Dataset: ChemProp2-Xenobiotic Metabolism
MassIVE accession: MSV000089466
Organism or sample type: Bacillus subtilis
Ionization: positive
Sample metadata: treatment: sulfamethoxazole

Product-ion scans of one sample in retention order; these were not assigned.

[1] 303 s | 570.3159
msms <- data.frame(moz = c(74.0971, 80.9041, 96.0786, 132.0552, 134.0522, 147.1853, 183.1616, 185.1585, 205.1445, 241.1208, 243.1185, 245.1759, 253.0956, 303.3329, 420.3577),
  int = c(71, 2, 11, 100, 25, 3, 14, 2, 9, 7, 4, 2, 2, 2, 2))

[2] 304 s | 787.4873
msms <- data.frame(moz = c(58.8903, 73.8749, 74.0971, 87.9971, 119.0190, 132.0548, 147.1853, 183.1624, 184.1665, 185.1597, 282.7363, 294.2249, 397.3116, 403.2880, 762.3369),
  int = c(3, 3, 100, 3, 3, 8, 13, 58, 4, 45, 4, 7, 3, 9, 4))

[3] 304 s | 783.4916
msms <- data.frame(moz = c(58.0736, 74.0971, 75.1003, 147.1859, 183.1625, 185.1597, 219.0896, 243.1342, 245.9953, 292.2274, 294.2252, 303.3329, 401.2937, 403.2898, 621.9913, 745.2579),
  int = c(1, 100, 2, 13, 91, 15, 2, 2, 2, 5, 4, 3, 7, 6, 2, 2))

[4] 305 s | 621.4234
msms <- data.frame(moz = c(57.0706, 74.0971, 147.1857, 183.1624, 185.1593),
  int = c(1, 100, 9, 50, 12))

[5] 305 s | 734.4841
msms <- data.frame(moz = c(57.0708, 74.0971, 75.1003, 147.1856, 183.1624, 184.1659, 185.1594, 186.1631, 294.2259, 403.2923, 405.2860),
  int = c(1, 100, 2, 12, 49, 4, 47, 2, 3, 1, 2))

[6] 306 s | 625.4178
msms <- data.frame(moz = c(57.0706, 59.0499, 74.0971, 75.1005, 147.1856, 183.1624, 184.1667, 185.1594, 186.1636, 222.8239),
  int = c(2, 2, 100, 3, 9, 23, 2, 34, 1, 1))

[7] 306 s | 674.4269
msms <- data.frame(moz = c(59.0498, 74.0971, 75.1004, 80.9480, 89.0604, 109.0804, 147.1857, 183.1624, 185.1589, 217.7782, 292.2280, 294.2259, 303.3197, 330.1889, 403.2883),
  int = c(5, 100, 2, 2, 1, 2, 12, 80, 11, 11, 3, 2, 2, 2, 2))

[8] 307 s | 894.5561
msms <- data.frame(moz = c(74.0971, 75.1005, 147.1856, 183.1624, 184.1651, 185.1595, 218.0879, 292.2287, 294.2249, 401.2941, 403.2913, 405.2883),
  int = c(85, 2, 17, 100, 2, 31, 5, 6, 5, 14, 21, 4))

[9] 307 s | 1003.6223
msms <- data.frame(moz = c(74.0970, 147.1858, 183.1623, 184.1653, 185.1594, 212.8926, 292.2283, 294.2235, 303.3122, 401.2937, 403.2910, 405.2884, 507.0902, 984.3305),
  int = c(73, 12, 100, 3, 28, 2, 6, 3, 5, 26, 32, 4, 2, 2))

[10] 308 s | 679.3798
msms <- data.frame(moz = c(57.0705, 65.9583, 74.0971, 75.1005, 96.0787, 132.0552, 134.0524, 147.1858, 183.1627, 184.1654, 185.1596, 192.0670, 205.1444, 207.1410, 240.2647, 241.1214, 243.1183, 280.0689, 303.3130, 303.3459, 350.1869, 352.1817, 599.8848),
  int = c(2, 1, 71, 3, 8, 100, 20, 3, 20, 2, 7, 1, 14, 3, 1, 11, 6, 1, 1, 2, 6, 7, 1))

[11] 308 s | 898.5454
msms <- data.frame(moz = c(74.0971, 75.1004, 132.0551, 147.1857, 183.1625, 184.1660, 185.1594, 246.7808, 294.2253, 296.2227, 401.2931, 403.2932, 405.2903, 841.6839),
  int = c(100, 4, 3, 12, 42, 3, 44, 2, 5, 2, 2, 10, 10, 2))

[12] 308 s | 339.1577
msms <- data.frame(moz = c(113.8882, 142.9387, 339.1549),
  int = c(5, 100, 51))

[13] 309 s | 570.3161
msms <- data.frame(moz = c(57.0705, 60.0910, 74.0971, 75.1002, 96.0788, 132.0553, 134.0522, 147.1859, 171.0914, 183.1624, 185.1589, 205.1444, 207.1416, 241.1215, 243.1174, 304.7092, 360.3749, 459.8307),
  int = c(4, 2, 100, 4, 12, 94, 25, 4, 2, 12, 2, 9, 3, 3, 3, 2, 2, 2))

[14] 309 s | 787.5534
msms <- data.frame(moz = c(57.0705, 66.9927, 74.0971, 147.1857, 183.1623, 185.1593, 292.6885, 294.2246, 403.2891, 753.8008),
  int = c(3, 2, 100, 9, 34, 26, 2, 3, 3, 2))

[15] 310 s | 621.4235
msms <- data.frame(moz = c(57.0706, 74.0971, 147.1856, 183.1624, 185.1594),
  int = c(1, 100, 9, 50, 12))

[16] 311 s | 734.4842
msms <- data.frame(moz = c(74.0971, 75.1004, 147.1857, 183.1624, 184.1657, 185.1594, 186.1622, 294.2259, 296.2239, 403.2906, 405.2884),
  int = c(100, 3, 13, 50, 3, 49, 2, 3, 1, 1, 2))

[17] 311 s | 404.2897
msms <- data.frame(moz = c(56.0502, 57.0706, 69.0703, 71.0860, 74.0243, 74.0606, 74.0971, 75.0269, 75.1003, 81.0707, 85.1020, 95.0857, 98.0601, 102.0553, 131.0159, 147.1848, 149.0269, 166.0534, 183.1622, 184.1659, 185.1600, 186.1627, 220.9264, 264.2671, 294.2797, 340.2366, 340.2850, 340.3198, 340.3335),
  int = c(44, 6, 1, 4, 65, 3, 100, 30, 29, 2, 2, 2, 1, 10, 2, 2, 22, 76, 5, 5, 2, 2, 3, 5, 19, 2, 86, 1, 2))

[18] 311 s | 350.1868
msms <- data.frame(moz = c(57.0706, 74.0971, 78.0240, 96.0790, 132.0554, 192.0866, 239.7256, 332.2007),
  int = c(4, 100, 3, 16, 61, 3, 4, 3))

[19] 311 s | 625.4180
msms <- data.frame(moz = c(57.0706, 74.0971, 75.1003, 147.1857, 183.1624, 184.1658, 185.1594, 186.1627, 222.8222),
  int = c(2, 100, 3, 10, 24, 2, 36, 1, 1))

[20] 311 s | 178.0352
msms <- data.frame(moz = c(50.9951, 88.0221, 122.1046, 135.1518, 137.0080, 153.0037, 155.0191, 171.0141, 178.0345),
  int = c(2, 15, 3, 3, 3, 12, 37, 100, 4))

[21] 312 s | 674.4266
msms <- data.frame(moz = c(59.0457, 59.0498, 74.0971, 80.9483, 146.0089, 147.1858, 183.1625, 185.1592, 217.7622, 217.7890, 292.2286, 303.3261, 401.2461, 443.1022, 659.4334),
  int = c(2, 7, 100, 3, 2, 12, 72, 16, 6, 10, 3, 3, 2, 2, 2))

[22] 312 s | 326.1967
msms <- data.frame(moz = c(57.0704, 80.9482, 82.9452, 137.0087, 153.0035, 155.0191, 171.0140, 194.0307, 219.0865, 221.1024, 237.0974, 244.1187, 260.1142, 285.1701, 303.1807),
  int = c(1, 2, 1, 3, 14, 19, 100, 4, 5, 16, 47, 1, 2, 2, 24))

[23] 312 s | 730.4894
msms <- data.frame(moz = c(57.0705, 74.0971, 147.1857, 183.1624, 184.1663, 185.1594, 292.2283, 294.2251, 401.2943, 403.2917),
  int = c(1, 100, 13, 85, 1, 17, 4, 2, 2, 2))

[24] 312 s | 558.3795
msms <- data.frame(moz = c(57.0706, 74.0971, 85.0654, 91.0546, 133.1014, 149.0964, 171.1018, 189.1119),
  int = c(11, 100, 1, 1, 12, 3, 2, 1))

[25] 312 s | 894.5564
msms <- data.frame(moz = c(74.0971, 147.1858, 183.1624, 184.1663, 185.1594, 292.2276, 294.2256, 401.2941, 402.3024, 403.2917, 405.2874, 412.2434),
  int = c(84, 17, 100, 2, 31, 5, 5, 14, 1, 21, 4, 1))

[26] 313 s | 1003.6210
msms <- data.frame(moz = c(74.0971, 102.9805, 147.1855, 183.1624, 184.1658, 185.1592, 292.2277, 294.2248, 401.2935, 403.2910, 405.2874, 488.7665, 743.2140, 991.1389),
  int = c(58, 2, 13, 100, 2, 31, 8, 2, 25, 35, 6, 3, 2, 2))

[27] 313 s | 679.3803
msms <- data.frame(moz = c(57.0706, 74.0971, 75.1004, 96.0788, 120.1503, 132.0552, 134.0522, 147.1856, 183.1622, 185.1595, 205.1443, 207.1417, 223.0862, 241.1208, 243.1180, 350.1866, 352.1821, 650.2787),
  int = c(1, 60, 3, 8, 1, 100, 19, 4, 18, 6, 16, 2, 1, 13, 8, 7, 7, 1))

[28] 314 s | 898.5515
msms <- data.frame(moz = c(74.0971, 75.1004, 132.0553, 147.1856, 183.1624, 184.1659, 185.1593, 186.1634, 220.1106, 220.1351, 245.1648, 294.2272, 401.2976, 403.2914, 405.2870, 446.8406, 450.9679, 500.2296, 553.2391, 645.8127, 754.6199),
  int = c(100, 4, 4, 18, 76, 5, 66, 3, 6, 7, 3, 7, 5, 21, 14, 3, 3, 3, 3, 4, 3))

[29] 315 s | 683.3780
msms <- data.frame(moz = c(59.9010, 74.0971, 75.1005, 86.9199, 96.0788, 132.0552, 134.0523, 147.1856, 183.1628, 185.1594, 205.1446, 207.1416, 238.9875, 241.1200, 243.1181, 245.1142, 305.0213, 352.1829, 353.9909, 354.1803),
  int = c(4, 96, 4, 5, 9, 93, 100, 6, 18, 22, 13, 14, 4, 6, 19, 6, 4, 10, 4, 10))

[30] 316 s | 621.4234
msms <- data.frame(moz = c(57.0706, 74.0971, 147.1857, 183.1624, 185.1593),
  int = c(1, 100, 9, 48, 12))

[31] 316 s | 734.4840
msms <- data.frame(moz = c(57.0706, 74.0971, 75.1003, 147.1858, 183.1625, 184.1660, 185.1594, 186.1630, 292.2284, 294.2253, 403.2895, 405.2904),
  int = c(2, 100, 3, 12, 49, 3, 47, 1, 1, 4, 2, 1))

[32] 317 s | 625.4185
msms <- data.frame(moz = c(57.0706, 74.0971, 75.1003, 147.1858, 183.1624, 184.1660, 185.1595, 186.1621),
  int = c(2, 100, 3, 8, 27, 3, 35, 1))

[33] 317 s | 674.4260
msms <- data.frame(moz = c(57.0706, 59.0498, 74.0971, 92.0098, 106.1386, 147.1857, 183.1624, 185.1593, 195.8869, 221.2824, 292.2285, 294.2267, 303.3296, 412.1435, 547.5336),
  int = c(2, 3, 100, 2, 2, 12, 81, 16, 2, 5, 3, 3, 2, 2, 2))

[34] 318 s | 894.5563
msms <- data.frame(moz = c(74.0971, 147.1857, 183.1624, 184.1665, 185.1593, 292.2283, 294.2253, 401.2938, 403.2909, 405.2890),
  int = c(83, 18, 100, 3, 33, 6, 4, 16, 26, 5))

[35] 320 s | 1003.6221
msms <- data.frame(moz = c(74.0971, 101.9239, 147.1858, 183.1624, 184.1656, 185.1593, 208.8197, 221.1726, 246.8755, 277.0255, 292.2275, 294.2249, 401.2938, 403.2383, 403.2921, 405.2884, 492.9389, 573.3497, 800.7020),
  int = c(66, 1, 17, 100, 3, 29, 2, 2, 2, 2, 6, 4, 23, 3, 30, 5, 2, 2, 2))

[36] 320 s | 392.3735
msms <- data.frame(moz = c(52.8945, 57.0705, 74.0971, 80.9484, 95.1126, 103.1050, 129.9913, 217.9484, 217.9739, 303.3247),
  int = c(3, 9, 100, 5, 3, 3, 4, 10, 10, 5))

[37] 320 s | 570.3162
msms <- data.frame(moz = c(57.0705, 71.0861, 71.9119, 74.0971, 86.0971, 89.0603, 96.0788, 132.0553, 133.0593, 133.0862, 134.0522, 147.1860, 183.1625, 185.1593, 205.1447, 207.1412, 241.1201, 243.1184, 347.6643, 422.3816),
  int = c(3, 3, 1, 71, 2, 6, 12, 100, 1, 3, 22, 3, 10, 2, 9, 1, 4, 3, 1, 1))

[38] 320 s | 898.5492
msms <- data.frame(moz = c(64.0314, 74.0971, 75.1005, 132.0552, 147.1857, 183.1624, 184.1651, 185.1595, 186.1635, 217.8400, 217.8668, 294.2248, 303.3400, 401.2953, 403.2909, 404.2929, 405.2893, 407.2862, 886.2737),
  int = c(2, 100, 4, 6, 19, 82, 8, 76, 4, 14, 5, 9, 4, 5, 23, 3, 21, 3, 3))

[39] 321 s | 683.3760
msms <- data.frame(moz = c(74.0971, 96.0787, 98.1124, 132.0553, 134.0522, 147.1854, 183.1465, 183.1624, 185.1590, 205.1431, 207.1416, 243.1185, 245.1154, 338.0504, 352.1837, 354.1797, 507.2698),
  int = c(100, 13, 3, 90, 93, 5, 3, 20, 14, 13, 18, 16, 5, 4, 9, 9, 21))

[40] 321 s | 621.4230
msms <- data.frame(moz = c(57.0706, 74.0970, 147.1856, 183.1623, 185.1592),
  int = c(1, 100, 9, 49, 12))
